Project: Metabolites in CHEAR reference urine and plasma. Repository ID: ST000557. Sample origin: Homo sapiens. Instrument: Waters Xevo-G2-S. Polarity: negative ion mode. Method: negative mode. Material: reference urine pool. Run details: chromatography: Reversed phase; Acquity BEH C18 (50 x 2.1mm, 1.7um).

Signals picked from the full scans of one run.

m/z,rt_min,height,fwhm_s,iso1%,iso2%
302.833,6.32,3.2e3,16,-,-
414.803,6.34,1.1e4,11,-,-
264.902,6.34,8.1e3,6,-,-
300.838,6.34,7.1e3,12,-,-
530.739,6.34,4.9e3,27,-,-
312.868,6.36,1.5e4,16,-,-
318.823,6.36,1.2e4,34,-,-
384.847,6.36,5.4e3,8,-,-
466.747,6.36,3.4e3,5,-,-
456.809,6.36,3.2e3,11,-,-
640.144,6.38,2.0e4,4,-,-
431.811,6.38,5.9e3,11,-,-
432.799,6.38,5.7e3,11,-,-
238.881,6.38,5.6e3,10,-,-
316.825,6.39,3.2e4,35,-,-
520.681,6.39,3.8e3,6,-,-
536.700,6.39,3.3e3,9,-,-
885.248,6.41,8.1e3,4,-,-
218.894,6.41,8.1e3,9,-,-
311.868,6.41,7.5e3,39,-,-
396.793,6.41,7.3e3,26,-,-
488.751,6.41,5.2e3,10,-,-
468.768,6.41,4.0e3,19,-,-
787.275,6.43,2.1e4,7,-,-
362.837,6.43,1.5e4,38,-,-
434.824,6.43,3.8e3,9,-,-
754.221,6.44,1.8e4,8,27,-
264.904,6.44,8.1e3,10,-,-
456.796,6.44,5.8e3,9,-,-
264.872,6.44,4.3e3,27,-,-
488.729,6.44,3.9e3,20,-,-
504.740,6.44,3.2e3,9,-,-
462.757,6.46,1.2e4,27,28,40
1051.381,6.46,4.4e3,6,-,-
530.738,6.46,4.3e3,7,-,-
346.780,6.46,3.7e3,9,-,-
564.753,6.46,3.3e3,42,-,-
466.767,6.48,1.1e4,16,-,-
468.721,6.48,1.1e4,14,-,-
520.696,6.48,4.8e3,6,-,-
